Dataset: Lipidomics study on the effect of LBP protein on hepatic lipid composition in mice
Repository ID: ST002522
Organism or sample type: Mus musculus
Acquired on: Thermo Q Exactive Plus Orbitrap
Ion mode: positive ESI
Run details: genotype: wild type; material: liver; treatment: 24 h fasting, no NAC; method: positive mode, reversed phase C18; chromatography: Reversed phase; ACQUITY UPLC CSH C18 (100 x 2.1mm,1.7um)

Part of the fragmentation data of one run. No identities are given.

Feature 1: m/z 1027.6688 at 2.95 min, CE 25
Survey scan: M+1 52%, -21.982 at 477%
86.097,"473"
104.107,"6553"
184.073,"462"
487.278,"7935"
546.352,"10000"

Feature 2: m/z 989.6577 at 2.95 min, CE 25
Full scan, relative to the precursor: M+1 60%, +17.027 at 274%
155.010,"514"
216.063,"627"
310.310,"630"
336.325,"624"
341.304,"8779"
367.320,"10000"
421.269,"781"
447.289,"627"
464.314,"2170"
482.323,"3162"
490.328,"2238"
508.339,"3691"

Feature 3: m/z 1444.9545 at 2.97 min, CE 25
310.309,"461"
341.304,"9453"
421.270,"1008"
464.312,"4170"
482.323,"10000"

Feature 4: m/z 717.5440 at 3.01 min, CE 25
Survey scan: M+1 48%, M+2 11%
379.262,"200"
453.298,"118"
717.543,"10000"

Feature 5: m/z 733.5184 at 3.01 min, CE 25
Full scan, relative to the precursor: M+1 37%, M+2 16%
133.086,"60"
147.132,"61"
184.073,"552"
226.890,"172"
226.914,"63"
301.208,"68"
301.240,"109"
341.303,"87"
534.357,"71"
709.858,"76"
715.526,"99"
733.518,"10000"

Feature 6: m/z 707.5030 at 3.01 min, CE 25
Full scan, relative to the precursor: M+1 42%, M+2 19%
176.869,"146"
184.073,"911"
185.077,"164"
221.874,"98"
301.239,"308"
366.737,"92"
707.502,"10000"

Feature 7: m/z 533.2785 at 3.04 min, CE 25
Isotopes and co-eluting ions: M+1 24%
104.107,"93"
301.236,"80"
444.257,"138"
462.264,"82"
474.266,"109"
533.278,"10000"

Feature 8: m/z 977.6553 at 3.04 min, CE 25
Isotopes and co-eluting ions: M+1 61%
104.107,"4373"
184.073,"5015"
341.304,"723"
478.328,"1488"
496.339,"10000"
524.370,"453"

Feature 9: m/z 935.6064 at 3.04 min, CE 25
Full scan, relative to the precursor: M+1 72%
184.073,"1394"
216.062,"541"
282.277,"465"
301.209,"461"
301.247,"468"
310.309,"624"
313.273,"9302"
341.304,"10000"
393.239,"663"
421.269,"900"
436.281,"2499"
454.292,"3735"
464.313,"2427"
482.324,"3833"

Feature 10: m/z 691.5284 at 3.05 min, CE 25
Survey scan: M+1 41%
172.874,"114"
172.893,"63"
379.262,"224"
453.299,"209"
691.528,"10000"

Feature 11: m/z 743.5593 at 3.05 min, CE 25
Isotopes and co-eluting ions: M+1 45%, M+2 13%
185.880,"117"
185.902,"58"
405.277,"181"
461.303,"122"
479.314,"112"
743.559,"10000"

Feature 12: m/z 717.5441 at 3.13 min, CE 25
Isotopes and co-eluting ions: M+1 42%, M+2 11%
379.262,"165"
405.278,"52"
453.300,"108"
479.316,"55"
717.544,"10000"

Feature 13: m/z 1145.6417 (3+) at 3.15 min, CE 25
86.097,"1891"
226.118,"3687"
274.085,"3850"
357.160,"1539"
359.173,"3044"
387.168,"6396"
388.170,"1217"
471.198,"1205"
550.231,"2081"
585.267,"1179"
602.296,"10000"
603.299,"3269"
633.270,"3359"
634.268,"1283"
715.378,"1768"
732.337,"5820"
733.341,"2578"
863.431,"1515"

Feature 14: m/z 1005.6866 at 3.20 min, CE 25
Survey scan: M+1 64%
104.107,"4915"
184.073,"5181"
506.359,"1405"
510.392,"592"
524.370,"10000"

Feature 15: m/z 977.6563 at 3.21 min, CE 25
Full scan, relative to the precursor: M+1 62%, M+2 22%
104.107,"4570"
184.073,"5112"
341.304,"2383"
355.320,"2698"
464.316,"521"
478.328,"1735"
482.323,"898"
496.339,"10000"
524.372,"707"

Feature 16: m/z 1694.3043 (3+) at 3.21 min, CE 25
86.097,"6826"
171.113,"4592"
341.217,"10000"
454.303,"5264"
523.322,"6045"
537.339,"5112"
555.348,"6592"
636.406,"5815"
637.412,"4473"
707.436,"5542"
725.453,"7437"
838.536,"9399"
839.531,"5757"
841.415,"7017"
842.426,"8418"
951.617,"5000"
952.623,"5513"
1547.787,"6489"

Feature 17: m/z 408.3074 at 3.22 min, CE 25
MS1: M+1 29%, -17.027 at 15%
81.019,"7993"
89.060,"519"
94.027,"3296"
108.042,"811"
136.073,"948"
150.089,"1875"
164.104,"1548"
178.120,"1515"
192.136,"1218"
195.122,"656"
206.151,"1594"
221.174,"1980"
236.161,"1373"
248.161,"912"
250.177,"10000"
266.172,"3142"
301.219,"436"

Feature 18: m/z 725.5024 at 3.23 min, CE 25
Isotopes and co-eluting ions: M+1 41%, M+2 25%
369.209,"10000"

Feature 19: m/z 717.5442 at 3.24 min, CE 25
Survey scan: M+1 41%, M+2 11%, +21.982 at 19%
379.263,"137"
405.276,"92"
453.299,"93"
479.314,"80"
717.544,"10000"

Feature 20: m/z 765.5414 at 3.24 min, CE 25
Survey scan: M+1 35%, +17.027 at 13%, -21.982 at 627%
85.058,"323"
85.064,"73"
184.073,"72"
327.226,"443"
427.260,"132"
461.304,"290"
501.296,"72"
624.504,"63"
765.541,"10000"

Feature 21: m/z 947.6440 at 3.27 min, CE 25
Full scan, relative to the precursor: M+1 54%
155.010,"519"
184.073,"493"
294.315,"2263"
310.309,"599"
312.325,"1373"
341.304,"10000"
421.270,"946"
448.318,"1366"
464.313,"2394"
466.328,"4070"
482.323,"3240"

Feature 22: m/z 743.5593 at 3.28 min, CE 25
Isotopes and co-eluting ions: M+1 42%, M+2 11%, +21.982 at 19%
185.881,"116"
185.902,"56"
405.278,"225"
479.315,"185"
743.559,"10000"

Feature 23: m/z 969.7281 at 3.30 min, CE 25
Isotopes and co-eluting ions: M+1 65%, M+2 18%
325.211,"2472"
461.264,"518"
504.304,"542"
666.510,"493"
667.507,"10000"

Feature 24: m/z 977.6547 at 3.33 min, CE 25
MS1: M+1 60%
104.107,"3918"
155.010,"520"
184.073,"4250"
216.063,"678"
310.310,"568"
324.324,"609"
341.304,"9019"
355.320,"9102"
421.271,"748"
435.288,"735"
464.313,"2115"
478.329,"3127"
482.324,"3374"
496.339,"10000"
524.373,"720"

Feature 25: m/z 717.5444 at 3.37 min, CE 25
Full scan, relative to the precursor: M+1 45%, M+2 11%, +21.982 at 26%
184.073,"155"
379.263,"131"
405.278,"84"
453.300,"92"
479.316,"88"
701.229,"55"
717.544,"10000"

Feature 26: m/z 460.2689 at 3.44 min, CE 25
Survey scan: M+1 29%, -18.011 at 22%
119.085,"10000"
135.080,"2032"
146.981,"3771"
147.064,"404"
281.138,"518"
301.234,"402"
313.273,"674"
314.276,"2993"
415.211,"753"
417.232,"664"
417.280,"495"

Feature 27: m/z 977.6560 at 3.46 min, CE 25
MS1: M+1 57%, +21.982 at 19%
86.097,"443"
104.107,"3591"
155.010,"663"
184.073,"4563"
190.076,"431"
216.063,"634"
301.236,"1351"
341.304,"10000"
355.320,"9629"
421.267,"576"
435.285,"1032"
464.313,"2161"
471.381,"439"
478.330,"3757"
482.323,"4380"
496.339,"8945"
524.367,"678"
718.749,"436"

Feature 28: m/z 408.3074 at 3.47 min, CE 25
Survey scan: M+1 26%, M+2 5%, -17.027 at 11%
81.019,"9409"
94.027,"3936"
95.035,"460"
108.042,"1257"
122.058,"1057"
136.073,"944"
150.089,"1875"
164.104,"1732"
178.120,"2007"
192.136,"1115"
206.151,"2034"
220.167,"859"
221.175,"2498"
236.162,"1934"
248.162,"961"
250.177,"10000"
266.172,"1678"
320.295,"459"

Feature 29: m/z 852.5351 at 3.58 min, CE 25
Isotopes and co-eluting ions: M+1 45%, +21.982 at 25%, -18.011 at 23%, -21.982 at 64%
86.097,"1324"
184.073,"3701"
669.470,"10000"
793.461,"6704"
852.538,"2815"

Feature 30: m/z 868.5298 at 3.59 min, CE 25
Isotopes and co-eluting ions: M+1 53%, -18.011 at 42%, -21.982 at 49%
86.097,"3472"
146.982,"1075"
184.073,"4248"
485.322,"1281"
499.338,"576"
541.347,"763"
567.365,"723"
597.374,"853"
609.317,"1838"
623.462,"1298"
625.441,"576"
667.459,"1444"
668.384,"1599"
685.461,"6968"
747.453,"651"
780.437,"649"
809.448,"10000"
868.518,"4580"

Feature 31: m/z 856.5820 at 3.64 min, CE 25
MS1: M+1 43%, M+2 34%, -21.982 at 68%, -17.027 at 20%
86.097,"1473"
146.982,"1108"
184.073,"10000"
442.371,"493"
651.533,"457"
673.523,"4783"
769.449,"531"
797.506,"3718"
838.554,"779"

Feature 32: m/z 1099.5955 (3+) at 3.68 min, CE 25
86.097,"1859"
120.081,"3208"
301.234,"2321"
338.119,"2325"
494.221,"10000"
495.224,"1610"
607.304,"2139"
622.323,"1354"
694.337,"5386"
695.338,"1711"
822.400,"4504"
823.404,"1312"
922.005,"1814"
935.484,"4753"
936.468,"2053"
1176.613,"1876"
1323.674,"2181"
1324.666,"1710"

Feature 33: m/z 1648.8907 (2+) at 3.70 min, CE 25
284.139,"3269"
397.222,"2356"
454.244,"2710"
492.223,"5171"
494.218,"10000"
495.221,"3052"
567.322,"2505"
605.303,"3738"
622.333,"3074"
638.360,"2874"
694.332,"3928"
695.338,"3369"
751.442,"2374"
806.453,"4600"
807.456,"2393"
822.389,"4402"
919.538,"2479"
935.466,"5024"

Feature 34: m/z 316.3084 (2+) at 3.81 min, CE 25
140.143,"2800"
279.764,"740"
301.221,"619"
316.311,"2413"
492.474,"10000"
493.479,"1667"
518.488,"2410"

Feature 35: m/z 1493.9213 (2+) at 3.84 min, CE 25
166.098,"4294"
217.136,"5074"
245.131,"5761"
358.215,"5342"
387.206,"5838"
429.250,"5324"
500.288,"7625"
501.295,"4276"
599.351,"5151"
852.469,"4272"
853.481,"4136"
856.487,"5478"
1008.568,"4901"
1009.582,"4243"
1122.643,"4096"
1194.245,"4706"
1400.857,"6882"
1450.368,"10000"

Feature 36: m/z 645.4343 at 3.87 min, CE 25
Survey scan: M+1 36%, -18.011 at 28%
109.017,"153"
301.230,"442"
389.193,"173"
627.428,"366"
645.432,"10000"

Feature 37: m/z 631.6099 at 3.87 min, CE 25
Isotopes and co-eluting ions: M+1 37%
140.143,"383"
518.490,"356"
594.882,"144"
631.609,"10000"

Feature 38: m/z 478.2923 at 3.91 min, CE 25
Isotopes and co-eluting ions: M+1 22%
126.022,"1526"
155.011,"540"
265.251,"487"
308.296,"674"
308.332,"1093"
326.341,"591"
337.251,"587"
339.288,"10000"
355.263,"495"
462.264,"417"

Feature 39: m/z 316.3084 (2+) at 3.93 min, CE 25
140.143,"3076"
226.629,"519"
279.764,"411"
316.310,"2310"
492.473,"10000"
493.477,"2062"
518.490,"2491"
519.491,"608"

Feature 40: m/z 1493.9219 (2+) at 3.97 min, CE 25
166.042,"3075"
217.137,"2609"
245.131,"4244"
358.216,"2917"
387.202,"3769"
429.253,"3132"
500.288,"5067"
599.353,"3682"
668.383,"2693"
682.397,"3190"
852.473,"2944"
856.497,"3551"
1008.565,"3290"
1193.758,"3256"
1195.729,"2558"
1449.883,"4902"
1450.387,"3722"
1493.920,"10000"

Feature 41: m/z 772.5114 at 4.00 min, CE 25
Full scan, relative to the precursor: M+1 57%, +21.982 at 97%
184.073,"10000"
772.511,"1436"

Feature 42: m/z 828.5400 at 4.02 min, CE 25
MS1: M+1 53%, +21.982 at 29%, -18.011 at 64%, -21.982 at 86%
86.097,"3845"
146.981,"3059"
162.955,"559"
184.073,"10000"
305.207,"1293"
313.273,"468"
329.113,"501"
388.183,"449"
441.237,"602"
501.354,"587"
557.379,"3550"
623.502,"767"
627.454,"1378"
645.478,"8555"
681.372,"3176"
740.447,"2128"
769.457,"9893"
828.533,"7832"

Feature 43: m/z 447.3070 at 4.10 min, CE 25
157.157,"90"
161.057,"1978"
165.090,"211"
168.054,"101"
175.073,"424"
184.073,"202"
226.799,"310"
301.220,"204"
345.228,"122"
387.285,"595"
429.297,"354"
429.367,"203"
447.307,"10000"

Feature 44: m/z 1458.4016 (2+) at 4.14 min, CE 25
162.096,"2726"
162.152,"3221"
245.131,"4919"
358.214,"4334"
387.205,"2914"
500.287,"5095"
599.359,"3918"
682.394,"2388"
781.438,"3090"
856.483,"3387"
937.538,"2423"
969.568,"2995"
1050.614,"2500"
1082.647,"2862"
1193.749,"3335"
1194.255,"3304"
1400.348,"2559"
1458.398,"10000"

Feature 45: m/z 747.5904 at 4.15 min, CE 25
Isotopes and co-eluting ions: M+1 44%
83.063,"335"
83.069,"75"
184.073,"82"
186.888,"119"
186.910,"57"
407.293,"166"
463.321,"109"
481.330,"93"
747.590,"10000"

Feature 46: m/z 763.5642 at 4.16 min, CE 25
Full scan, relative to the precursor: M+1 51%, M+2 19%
168.060,"170"
174.806,"114"
184.073,"2140"
185.076,"315"
186.863,"127"
190.884,"160"
226.972,"291"
226.994,"157"
233.939,"129"
296.342,"141"
301.236,"292"
340.302,"157"
362.315,"131"
622.481,"173"
745.577,"146"
763.567,"10000"

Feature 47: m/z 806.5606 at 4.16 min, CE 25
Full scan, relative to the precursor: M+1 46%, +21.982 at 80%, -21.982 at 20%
86.097,"525"
184.073,"10000"
806.567,"583"

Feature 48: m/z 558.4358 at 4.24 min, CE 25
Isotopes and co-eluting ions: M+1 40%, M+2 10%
256.263,"3931"
515.310,"427"
558.435,"10000"

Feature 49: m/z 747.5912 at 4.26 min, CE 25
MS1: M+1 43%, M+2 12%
83.063,"327"
83.069,"76"
184.073,"152"
186.888,"115"
186.910,"57"
407.293,"130"
463.317,"95"
481.330,"100"
747.591,"10000"

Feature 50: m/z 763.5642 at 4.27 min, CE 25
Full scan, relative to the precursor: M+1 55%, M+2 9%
81.876,"254"
120.026,"213"
171.935,"271"
184.073,"3911"
185.076,"778"
301.227,"383"
522.926,"288"
658.021,"275"
704.394,"1553"
745.571,"409"
763.570,"10000"

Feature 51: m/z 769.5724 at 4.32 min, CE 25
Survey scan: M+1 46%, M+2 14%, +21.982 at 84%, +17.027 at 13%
184.073,"137"
329.241,"348"
429.276,"89"
463.319,"275"
503.311,"80"
769.572,"10000"

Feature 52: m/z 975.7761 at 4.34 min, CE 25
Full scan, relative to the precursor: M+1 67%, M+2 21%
327.226,"1422"
670.541,"417"
671.538,"10000"

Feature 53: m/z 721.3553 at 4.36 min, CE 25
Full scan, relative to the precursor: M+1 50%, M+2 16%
184.073,"168"
721.354,"10000"

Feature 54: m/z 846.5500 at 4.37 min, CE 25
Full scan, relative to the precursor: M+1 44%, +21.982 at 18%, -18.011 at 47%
86.097,"468"
184.073,"10000"

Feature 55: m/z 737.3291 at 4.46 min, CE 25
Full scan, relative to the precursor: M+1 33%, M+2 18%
81.923,"307"
105.944,"89"
184.073,"219"
245.160,"140"
318.988,"94"
378.288,"1031"
378.790,"1255"
379.291,"172"
398.804,"136"
399.304,"104"
639.391,"91"
719.562,"289"
737.330,"10000"

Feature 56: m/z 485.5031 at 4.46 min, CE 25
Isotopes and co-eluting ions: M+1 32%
228.232,"688"
256.263,"10000"
284.294,"634"
485.503,"2372"

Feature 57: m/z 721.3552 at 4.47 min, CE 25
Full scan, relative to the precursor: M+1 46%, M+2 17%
80.148,"333"
180.330,"113"
721.354,"10000"

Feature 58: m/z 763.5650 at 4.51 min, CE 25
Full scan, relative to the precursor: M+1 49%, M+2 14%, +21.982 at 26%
144.910,"73"
184.073,"417"
185.077,"97"
190.884,"108"
190.900,"85"
227.026,"94"
301.220,"143"
344.345,"61"
633.506,"122"
689.432,"214"
745.576,"149"
763.566,"10000"

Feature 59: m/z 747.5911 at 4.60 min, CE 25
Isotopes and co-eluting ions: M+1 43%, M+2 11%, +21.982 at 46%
83.063,"324"
83.069,"76"
186.888,"121"
186.910,"61"
407.293,"199"
481.329,"196"
747.591,"10000"

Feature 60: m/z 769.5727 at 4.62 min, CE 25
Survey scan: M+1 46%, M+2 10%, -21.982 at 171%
329.242,"363"
429.276,"114"
463.319,"291"
503.310,"79"
769.572,"10000"
